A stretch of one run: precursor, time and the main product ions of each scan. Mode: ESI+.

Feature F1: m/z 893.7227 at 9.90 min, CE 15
104.967 61; 300.740 47; 517.055 46; 622.021 38; 681.614 43; 700.453 68; 717.435 42; 756.291 39
763.148 59; 771.725 59; 772.400 43; 824.047 65; 830.539 49; 832.789 41; 859.295 40; 865.671 48
866.953 58; 869.532 100; 870.962 36; 877.621 86; 878.784 50; 881.889 82; 882.197 58; 886.982 36
887.116 38; 888.281 46; 888.774 77; 891.307 44

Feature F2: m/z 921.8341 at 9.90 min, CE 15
129.102 15; 487.831 20; 491.304 17; 548.264 25; 629.510 24; 723.527 15; 724.385 15; 746.482 18
759.557 33; 775.501 25; 778.441 70; 795.042 17; 820.805 33; 824.469 16; 860.749 22; 864.549 100
866.306 37; 876.654 23; 884.600 17; 888.491 17; 892.064 16; 900.095 17; 901.602 23; 901.843 63
902.322 17; 904.812 46; 907.999 21; 921.825 16

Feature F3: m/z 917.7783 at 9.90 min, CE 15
543.207 31; 587.829 23; 644.155 28; 675.284 21; 700.268 21; 718.035 34; 723.024 100; 737.867 21
739.211 25; 747.488 34; 751.312 25; 753.006 45; 780.875 28; 840.271 31; 843.524 56; 844.172 24
852.264 41; 866.710 38; 869.700 31; 872.265 36; 873.317 22; 880.087 45; 886.951 23; 895.717 23
901.671 27; 908.837 23; 911.727 25; 915.312 23

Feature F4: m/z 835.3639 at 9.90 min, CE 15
86.097 92; 287.154 44; 320.043 35; 356.247 38; 393.227 39; 551.282 53; 648.959 68; 673.092 44
690.139 50; 700.058 42; 702.364 50; 703.717 45; 714.361 54; 740.081 39; 749.087 33; 755.092 45
757.811 35; 784.890 49; 787.421 46; 799.078 33; 800.698 42; 802.556 41; 809.410 34; 813.127 48
817.167 61; 817.429 43; 826.048 40; 831.045 100

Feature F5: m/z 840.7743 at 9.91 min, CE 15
72.081 42; 120.081 38; 129.102 52; 136.075 61; 155.048 37; 499.765 46; 508.283 59; 670.472 39
690.240 85; 699.729 61; 708.308 44; 716.668 71; 717.933 44; 731.884 100; 750.809 38; 766.943 45
767.496 47; 773.969 38; 774.479 49; 782.408 37; 792.401 42; 815.046 46; 815.727 44; 820.551 51
825.592 81; 830.371 90; 834.946 61; 837.004 92

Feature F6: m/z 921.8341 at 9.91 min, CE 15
69.034 20; 120.082 17; 152.105 22; 364.042 20; 367.179 21; 615.166 25; 631.843 19; 701.900 19
728.827 16; 785.723 36; 795.880 17; 822.116 19; 822.786 28; 845.441 53; 852.245 23; 870.613 34
872.426 17; 874.064 24; 878.071 21; 889.358 18; 897.576 29; 898.149 19; 899.849 22; 906.753 17
910.851 100; 914.980 16; 915.990 28; 919.184 22

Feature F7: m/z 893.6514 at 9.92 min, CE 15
61.056 32; 74.941 30; 83.046 100; 114.061 62; 333.654 27; 448.939 49; 646.350 32; 724.704 76
728.746 35; 794.958 53; 796.800 45; 813.653 40; 814.420 34; 816.610 33; 817.616 69; 828.890 71
830.846 42; 836.321 28; 850.227 28; 850.676 48; 854.783 36; 866.768 94; 867.585 82; 870.220 29
873.311 62; 888.288 48; 888.520 28; 890.009 91

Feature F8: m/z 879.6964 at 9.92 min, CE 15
159.082 26; 315.197 34; 443.231 28; 454.918 31; 571.516 93; 615.940 32; 632.007 31; 712.645 48
750.179 46; 752.898 28; 755.251 43; 773.883 38; 778.822 66; 782.657 100; 784.866 26; 792.675 40
793.286 34; 797.942 27; 798.729 28; 804.638 40; 824.442 27; 830.420 53; 845.779 90; 850.890 57
857.864 39; 865.179 64; 865.840 37; 874.017 28

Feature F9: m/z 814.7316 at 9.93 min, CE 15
101.068 39; 139.095 38; 226.155 35; 242.136 43; 269.190 48; 536.982 51; 597.332 100; 601.360 49
615.322 52; 678.085 61; 695.355 53; 696.317 53; 704.772 47; 727.366 47; 737.387 37; 740.816 52
742.403 39; 767.518 92; 768.942 56; 771.550 61; 771.753 44; 772.118 68; 774.049 44; 778.000 38
792.002 68; 793.961 77; 796.660 36; 799.150 61

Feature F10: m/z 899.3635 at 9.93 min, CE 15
84.082 38; 120.082 71; 136.072 47; 449.491 59; 452.233 73; 495.777 63; 630.301 40; 658.679 46
680.337 46; 686.051 49; 696.825 37; 712.406 59; 742.827 70; 745.598 54; 768.851 39; 781.064 37
798.111 43; 809.291 57; 823.695 59; 827.724 42; 835.114 40; 860.560 59; 866.746 49; 873.576 60
886.237 38; 887.038 42; 894.832 100; 897.104 59

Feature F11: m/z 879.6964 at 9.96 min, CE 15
84.043 38; 129.101 97; 136.073 37; 143.118 41; 357.144 46; 381.266 34; 422.244 44; 535.072 41
569.818 48; 573.307 51; 609.276 36; 610.829 73; 635.202 38; 646.735 34; 662.989 55; 677.903 39
699.029 44; 722.079 100; 728.707 39; 739.347 34; 778.956 34; 786.600 45; 796.099 46; 798.061 54
844.780 44; 859.129 37; 872.992 52; 873.437 43

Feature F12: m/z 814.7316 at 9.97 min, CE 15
74.062 50; 110.070 59; 129.102 87; 136.073 86; 136.077 48; 152.146 64; 185.164 45; 192.075 58
241.137 50; 252.110 46; 298.139 72; 322.078 48; 432.224 45; 440.250 64; 496.600 47; 534.726 59
558.696 83; 568.694 95; 622.368 54; 626.335 51; 640.534 80; 651.309 47; 665.302 51; 703.846 47
735.424 47; 757.446 48; 784.676 100; 811.744 50

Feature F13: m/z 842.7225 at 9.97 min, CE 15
70.065 63; 120.080 100; 139.053 56; 214.117 49; 233.165 42; 298.796 44; 516.792 73; 585.339 55
602.315 46; 619.154 54; 631.691 77; 679.921 43; 688.908 43; 702.491 78; 716.855 62; 717.945 69
718.940 47; 731.766 45; 735.954 54; 746.803 53; 747.967 98; 770.914 51; 778.072 56; 795.723 99
807.036 79; 810.220 44; 818.698 46; 822.918 52

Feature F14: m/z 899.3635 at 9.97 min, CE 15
101.071 45; 119.049 42; 120.085 59; 129.102 63; 219.114 58; 241.128 42; 519.116 76; 521.265 53
568.780 45; 632.637 40; 714.348 53; 719.174 100; 744.321 57; 762.616 45; 771.253 65; 774.078 42
794.994 90; 802.891 43; 822.022 56; 830.947 45; 861.204 57; 861.486 42; 864.480 61; 874.629 93
878.447 41; 894.736 97; 894.989 49; 895.473 55

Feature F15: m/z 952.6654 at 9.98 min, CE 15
238.018 100; 791.134 69; 793.796 49; 806.083 98; 832.500 51; 834.345 41; 843.577 55; 848.329 48
849.823 53; 858.551 66; 858.721 50; 871.200 42; 872.474 72; 883.319 42; 886.585 37; 899.961 47
900.210 60; 903.077 37; 925.331 38; 926.546 91; 926.940 69; 927.902 40; 931.717 70; 933.149 77
935.723 85; 941.628 38; 948.633 61; 950.771 37

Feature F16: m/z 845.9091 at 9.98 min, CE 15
101.072 32; 192.934 36; 196.202 63; 215.120 27; 259.207 27; 280.106 28; 353.220 28; 371.239 30
541.639 27; 547.668 72; 554.930 68; 556.679 28; 591.260 29; 664.682 34; 671.138 100; 753.589 50
757.427 26; 769.578 32; 769.847 28; 775.830 48; 778.151 44; 793.237 40; 796.543 30; 799.296 52
825.152 69; 831.203 79; 833.601 32; 844.319 66

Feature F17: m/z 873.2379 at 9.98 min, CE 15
86.096 79; 329.219 61; 371.355 64; 430.020 80; 592.726 71; 636.089 59; 637.312 70; 640.735 69
652.318 79; 681.375 93; 700.836 59; 734.573 93; 742.489 71; 752.164 67; 758.598 91; 770.475 59
779.938 100; 797.156 71; 818.041 80; 827.320 73; 827.817 75; 838.780 78; 842.964 76; 857.786 63
863.248 84; 865.093 58; 867.883 98; 869.061 83

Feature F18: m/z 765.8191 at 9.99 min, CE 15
84.045 27; 102.052 36; 113.071 32; 129.104 34; 316.124 29; 329.121 28; 330.155 40; 415.281 27
474.482 49; 475.123 71; 539.763 32; 547.301 36; 574.289 31; 574.321 53; 605.135 49; 657.285 27
658.797 37; 659.358 40; 664.097 49; 667.370 53; 682.477 29; 686.846 35; 695.321 36; 696.402 44
704.350 53; 704.407 30; 738.231 100; 749.123 57

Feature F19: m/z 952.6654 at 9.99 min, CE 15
70.065 36; 170.797 100; 693.709 36; 734.251 45; 793.508 78; 807.044 37; 824.504 49; 824.990 49
830.425 36; 840.288 59; 843.829 37; 861.063 62; 866.053 40; 871.028 44; 872.828 39; 875.865 36
886.520 35; 887.643 53; 889.683 53; 900.836 64; 915.499 60; 915.650 41; 920.923 77; 924.766 70
925.464 36; 928.836 58; 943.077 57; 945.044 36

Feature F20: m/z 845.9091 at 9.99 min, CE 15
84.079 24; 159.921 100; 326.165 26; 345.229 23; 347.341 32; 421.337 58; 458.279 21; 619.478 45
676.921 35; 712.858 41; 742.109 27; 763.879 69; 767.039 36; 781.993 42; 785.082 40; 785.726 26
786.355 23; 788.843 26; 799.232 21; 807.188 24; 820.412 42; 823.577 31; 828.086 43; 835.478 22
839.792 24; 840.464 22; 844.263 26; 844.393 24

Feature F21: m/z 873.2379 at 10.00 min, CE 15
176.125 40; 212.176 41; 411.772 64; 450.891 43; 519.046 54; 606.332 60; 646.835 45; 657.064 51
718.852 41; 727.403 41; 735.795 44; 738.370 47; 755.618 51; 759.857 44; 764.438 45; 765.896 49
774.846 57; 778.399 71; 786.062 100; 789.841 52; 802.408 44; 813.833 43; 817.678 83; 847.805 41
851.200 54; 858.090 49; 866.752 44; 867.808 59

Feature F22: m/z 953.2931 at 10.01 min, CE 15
107.131 47; 819.148 89; 865.458 66; 871.960 33; 875.606 77; 878.386 54; 881.837 34; 886.751 41
886.856 38; 898.446 100; 899.213 32; 905.911 49; 906.118 81; 906.144 80; 911.445 33; 924.370 57
926.292 36; 927.380 54; 929.081 41; 929.852 38; 929.866 35; 935.842 47; 941.515 38; 941.774 36
946.469 60; 947.295 34; 951.436 40; 951.606 31

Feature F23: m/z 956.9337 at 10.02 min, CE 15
120.080 17; 129.104 19; 350.996 100; 408.190 23; 558.276 17; 660.698 17; 686.838 17; 690.350 24
702.573 23; 717.387 18; 728.152 30; 767.954 85; 803.798 22; 815.187 42; 829.628 21; 867.567 49
869.447 20; 869.752 36; 889.079 24; 889.442 39; 913.051 54; 919.188 21; 924.031 22; 930.120 21
935.552 30; 940.302 21; 947.014 42; 954.609 30

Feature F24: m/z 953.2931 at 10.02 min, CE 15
86.097 51; 129.101 30; 367.157 42; 560.789 33; 696.878 32; 724.073 44; 744.903 34; 775.775 37
813.734 31; 828.442 56; 835.190 46; 840.115 64; 856.584 47; 868.966 33; 875.470 35; 880.915 41
892.873 41; 896.350 96; 905.640 100; 918.484 52; 935.434 32; 936.852 65; 937.427 49; 941.840 42
942.224 35; 944.397 43; 945.001 48; 949.942 32

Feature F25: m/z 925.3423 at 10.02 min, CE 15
209.073 57; 234.283 100; 363.170 11; 506.368 17; 583.324 10; 634.162 13; 664.458 11; 683.248 13
708.395 10; 749.586 15; 759.227 14; 761.216 10; 777.393 15; 779.726 10; 783.634 14; 786.615 21
804.212 14; 811.317 25; 840.510 10; 842.425 12; 843.449 11; 863.467 22; 864.626 13; 871.156 17
893.873 10; 899.895 21; 916.175 15; 916.974 16

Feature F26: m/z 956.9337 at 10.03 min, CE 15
84.080 68; 129.066 57; 524.283 56; 566.274 53; 721.601 79; 728.384 60; 735.104 81; 756.171 87
770.268 100; 825.087 50; 832.669 51; 850.753 67; 880.826 49; 881.007 56; 883.760 69; 887.963 97
902.651 64; 922.904 56; 929.797 75; 939.101 84; 941.189 80; 942.760 61; 943.690 64; 944.635 86
945.189 71; 947.565 49; 949.208 86; 951.044 51

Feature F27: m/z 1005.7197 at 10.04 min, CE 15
230.155 55; 280.278 61; 495.568 99; 569.624 50; 671.621 100; 701.698 82; 770.547 75; 789.668 82
839.209 94; 843.421 44; 858.218 56; 858.383 76; 864.215 91; 892.497 90; 904.957 69; 928.274 80
937.882 48; 938.451 52; 939.863 47; 950.514 44; 964.518 53; 969.501 85; 974.020 61; 987.311 58
992.869 82; 997.790 76; 998.565 96; 1000.526 46

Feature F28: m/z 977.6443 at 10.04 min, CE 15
129.102 46; 668.734 48; 724.147 27; 763.396 33; 770.905 39; 811.609 38; 811.794 27; 817.381 39
830.289 42; 842.806 29; 854.742 34; 859.450 35; 869.970 27; 870.419 30; 882.608 34; 894.182 68
920.441 25; 935.397 29; 936.001 43; 940.019 45; 942.401 39; 947.485 30; 955.933 50; 958.125 30
963.689 100; 966.942 43; 972.929 26; 974.666 36

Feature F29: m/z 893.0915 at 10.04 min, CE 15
120.080 37; 129.101 53; 136.074 34; 154.109 100; 517.223 26; 671.765 34; 698.758 31; 701.897 37
730.014 28; 737.608 78; 768.266 49; 778.883 30; 787.710 39; 807.014 42; 827.194 53; 827.756 36
829.603 31; 833.597 41; 840.523 51; 844.168 29; 864.509 34; 873.443 38; 886.045 38; 886.257 44
887.038 27; 888.132 62; 888.990 37; 891.278 45

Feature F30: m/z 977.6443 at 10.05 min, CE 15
136.075 7; 173.125 9; 328.920 100; 508.261 7; 537.282 7; 707.053 12; 707.788 8; 738.060 7
783.660 7; 807.778 18; 810.016 15; 812.182 8; 817.428 11; 885.888 8; 889.285 12; 891.630 11
910.192 14; 923.210 11; 933.308 12; 937.457 12; 945.497 11; 951.691 8; 958.146 9; 964.491 21
965.325 9; 966.356 9; 970.367 10; 971.914 9

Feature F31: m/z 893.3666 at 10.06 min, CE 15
57.952 31; 59.985 43; 60.964 25; 73.040 54; 77.082 29; 119.059 41; 286.089 53; 406.804 39
476.143 24; 514.578 23; 747.552 31; 784.231 31; 808.890 31; 841.555 42; 850.596 28; 850.654 29
857.925 42; 865.732 28; 866.971 49; 870.587 32; 872.574 24; 875.088 48; 875.599 100; 882.215 24
882.516 35; 885.042 41; 891.712 39; 891.797 24

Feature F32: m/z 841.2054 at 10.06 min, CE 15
86.100 31; 201.899 46; 249.131 32; 311.932 45; 317.993 39; 654.195 38; 687.390 38; 690.186 31
697.376 35; 698.958 32; 700.045 34; 717.422 86; 730.220 63; 738.388 41; 750.063 48; 758.284 68
758.830 31; 774.212 35; 781.404 43; 785.417 100; 787.986 51; 790.368 30; 810.401 31; 816.117 46
823.734 52; 827.948 74; 838.165 52; 838.813 40

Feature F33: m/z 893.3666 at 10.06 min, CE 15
136.075 45; 333.186 33; 531.550 37; 563.602 31; 669.804 59; 683.094 51; 707.585 56; 717.429 39
718.324 35; 724.519 39; 725.984 36; 728.966 34; 752.624 73; 760.396 39; 767.951 34; 781.614 33
797.434 53; 799.687 37; 824.493 41; 850.150 34; 857.298 32; 866.470 43; 866.980 34; 877.248 36
884.144 51; 887.077 39; 888.587 48; 891.011 100

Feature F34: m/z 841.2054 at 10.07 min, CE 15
84.081 27; 129.102 35; 177.153 100; 194.083 30; 428.324 30; 487.204 24; 520.292 34; 548.256 21
564.986 32; 632.352 25; 656.023 22; 691.142 21; 706.498 37; 716.750 25; 738.848 35; 748.884 65
755.496 21; 756.395 60; 765.262 46; 769.656 44; 772.850 24; 798.370 28; 803.452 23; 808.251 66
817.005 33; 820.963 84; 824.996 40; 831.455 67

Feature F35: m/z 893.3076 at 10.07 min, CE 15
53.081 34; 499.493 43; 744.252 28; 772.148 44; 808.294 80; 815.343 44; 829.230 100; 833.913 34
837.473 50; 842.499 36; 842.781 52; 844.356 44; 846.197 25; 846.983 28; 848.851 55; 849.642 67
852.095 79; 858.766 61; 859.105 51; 863.046 24; 873.876 24; 874.105 23; 876.125 83; 880.314 44
885.099 25; 886.079 25; 887.208 28; 891.737 57

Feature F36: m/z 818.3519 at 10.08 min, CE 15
84.080 80; 129.103 43; 296.158 43; 425.713 42; 446.872 51; 566.451 47; 597.586 45; 645.128 61
647.713 53; 679.534 82; 694.739 54; 700.846 47; 703.728 59; 706.368 61; 713.232 62; 732.626 44
740.146 48; 746.824 82; 757.896 43; 770.416 49; 772.341 67; 778.407 100; 780.908 49; 796.567 50
803.095 73; 807.535 42; 813.453 45; 814.931 47

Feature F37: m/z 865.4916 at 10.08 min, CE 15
120.080 59; 168.016 73; 216.069 42; 236.063 75; 406.468 57; 454.015 46; 488.760 48; 518.206 37
585.098 41; 641.383 43; 708.822 46; 735.685 57; 751.365 58; 751.565 49; 769.791 100; 773.394 36
777.029 74; 777.604 34; 777.616 55; 784.382 36; 788.096 35; 803.897 38; 809.609 48; 838.045 45
839.546 36; 843.828 34; 859.203 52; 863.804 58

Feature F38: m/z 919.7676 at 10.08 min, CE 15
72.081 53; 120.080 35; 630.870 36; 688.692 38; 691.354 38; 703.111 42; 711.151 37; 717.725 47
759.892 34; 781.178 38; 797.905 35; 798.290 44; 811.423 81; 815.293 36; 818.198 76; 818.936 76
826.942 100; 835.399 42; 844.426 42; 850.494 44; 852.649 35; 862.725 37; 867.073 50; 877.156 34
888.536 61; 889.270 51; 911.972 36; 917.042 80

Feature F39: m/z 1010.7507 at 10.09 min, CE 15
324.321 43; 640.615 75; 648.788 38; 685.203 38; 686.323 39; 742.607 38; 769.573 60; 778.723 88
781.394 46; 787.966 69; 793.113 69; 803.199 40; 825.142 33; 832.174 47; 835.836 60; 843.982 33
860.687 39; 889.539 58; 916.441 35; 921.944 53; 931.194 32; 932.747 58; 941.760 62; 961.093 38
968.462 44; 980.050 36; 983.742 100; 984.837 40

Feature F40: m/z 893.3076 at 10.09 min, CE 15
120.080 61; 136.077 30; 159.093 32; 303.192 94; 622.368 31; 626.311 30; 717.428 54; 734.554 30
738.374 44; 749.372 33; 784.837 62; 793.256 42; 801.421 44; 833.909 33; 851.155 45; 855.973 31
858.204 33; 859.462 35; 860.345 36; 862.503 31; 865.899 100; 869.898 36; 876.133 67; 877.765 93
879.433 75; 883.467 35; 889.207 38; 889.225 36

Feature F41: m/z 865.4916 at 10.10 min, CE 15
113.070 52; 181.058 46; 302.677 40; 429.211 39; 490.241 40; 505.212 36; 600.980 39; 678.543 37
686.974 38; 695.135 36; 701.889 88; 702.387 49; 704.800 47; 726.062 48; 726.406 45; 746.120 51
756.724 50; 762.394 94; 777.536 100; 792.553 92; 810.199 92; 813.044 42; 849.689 38; 849.710 81
854.023 44; 855.964 38; 857.197 46; 860.044 69

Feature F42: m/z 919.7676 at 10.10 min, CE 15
84.080 43; 120.080 71; 320.117 32; 566.984 33; 680.441 36; 718.342 32; 739.062 49; 758.856 34
762.042 37; 763.906 92; 776.263 48; 782.640 40; 797.160 89; 809.919 82; 811.704 39; 845.953 47
860.127 75; 861.153 44; 869.865 33; 881.045 61; 889.574 73; 891.698 52; 895.344 42; 896.037 48
897.806 100; 909.849 39; 910.661 54; 916.407 34

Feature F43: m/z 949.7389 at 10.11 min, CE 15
55.893 52; 210.161 40; 394.053 44; 732.936 78; 757.574 40; 770.928 37; 783.727 36; 847.711 33
864.033 83; 865.449 36; 880.845 32; 885.645 100; 895.279 54; 898.019 91; 899.960 41; 903.412 62
908.565 62; 916.916 72; 918.691 60; 922.236 33; 923.978 46; 926.944 51; 927.794 98; 930.756 77
937.716 63; 940.562 53; 944.288 54; 945.776 52

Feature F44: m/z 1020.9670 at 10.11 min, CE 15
518.088 52; 573.044 55; 627.684 61; 646.792 52; 698.846 48; 762.706 44; 785.962 49; 856.807 41
873.602 48; 886.808 52; 896.560 76; 898.682 58; 905.506 39; 906.185 40; 909.221 72; 925.282 97
933.266 71; 941.748 54; 943.784 67; 950.516 55; 961.496 39; 964.184 100; 965.757 58; 985.525 40
993.085 41; 1001.025 69; 1007.769 71; 1019.169 80

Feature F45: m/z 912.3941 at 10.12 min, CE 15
144.102 36; 213.105 32; 215.082 29; 326.171 35; 578.090 30; 616.313 28; 647.864 55; 725.936 50
729.216 32; 732.404 41; 794.148 37; 804.660 96; 811.565 37; 816.870 31; 827.103 61; 842.615 34
849.868 62; 860.088 58; 861.459 49; 866.310 32; 876.401 50; 877.859 28; 879.204 100; 880.003 32
882.780 67; 895.141 33; 907.448 39; 909.870 37

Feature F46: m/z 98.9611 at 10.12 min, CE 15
50.437 14; 96.980 100

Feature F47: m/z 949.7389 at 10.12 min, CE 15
129.101 24; 152.081 26; 154.120 24; 241.100 21; 522.653 21; 571.262 27; 600.799 21; 674.850 39
692.319 23; 755.036 24; 777.079 27; 790.903 32; 809.941 36; 841.209 44; 866.353 100; 871.992 38
881.429 42; 882.449 48; 882.743 25; 887.041 23; 899.397 25; 903.373 21; 914.305 41; 917.466 34
927.958 35; 930.582 25; 934.830 56; 947.478 33

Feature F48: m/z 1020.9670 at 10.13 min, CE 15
229.153 32; 316.297 30; 607.137 37; 631.902 49; 705.268 65; 721.088 30; 728.867 100; 765.715 36
768.027 60; 882.022 30; 904.471 57; 912.149 39; 915.865 36; 942.747 57; 946.266 92; 960.331 81
962.709 48; 969.818 40; 981.483 44; 984.928 32; 985.941 34; 992.726 37; 996.794 42; 998.607 47
998.932 35; 999.636 39; 1007.521 38; 1016.631 45

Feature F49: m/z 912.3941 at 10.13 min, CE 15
83.060 48; 84.044 42; 110.072 32; 586.200 36; 611.632 49; 678.696 46; 736.367 32; 742.977 37
778.004 48; 785.715 38; 797.094 63; 834.504 55; 835.664 96; 839.617 33; 846.172 47; 847.242 55
863.475 82; 871.329 100; 877.302 58; 886.436 44; 886.460 32; 888.562 40; 891.788 63; 894.063 33
897.010 55; 898.735 45; 899.914 58; 906.900 37

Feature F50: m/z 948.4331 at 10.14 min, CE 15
56.957 58; 61.987 31; 77.008 30; 399.195 29; 698.882 38; 795.301 62; 833.069 62; 833.232 56
843.479 70; 849.018 57; 861.996 57; 871.950 37; 875.146 38; 875.470 100; 881.641 61; 888.663 39
889.729 53; 899.246 31; 901.520 68; 905.516 37; 923.035 34; 923.414 53; 924.295 42; 925.306 41
925.340 46; 934.770 44; 936.602 61; 945.830 46

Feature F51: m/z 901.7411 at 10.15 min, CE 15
133.125 16; 214.114 17; 290.166 17; 528.510 16; 565.687 22; 589.648 16; 609.261 20; 626.311 19
653.904 27; 664.379 19; 665.029 47; 695.927 28; 738.836 16; 739.823 41; 754.976 29; 764.592 17
783.152 26; 791.567 18; 805.456 17; 816.152 27; 825.120 32; 834.287 25; 836.428 18; 837.226 22
847.279 36; 860.000 31; 879.205 16; 892.706 100

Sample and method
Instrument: Waters SYNAPT G2-S
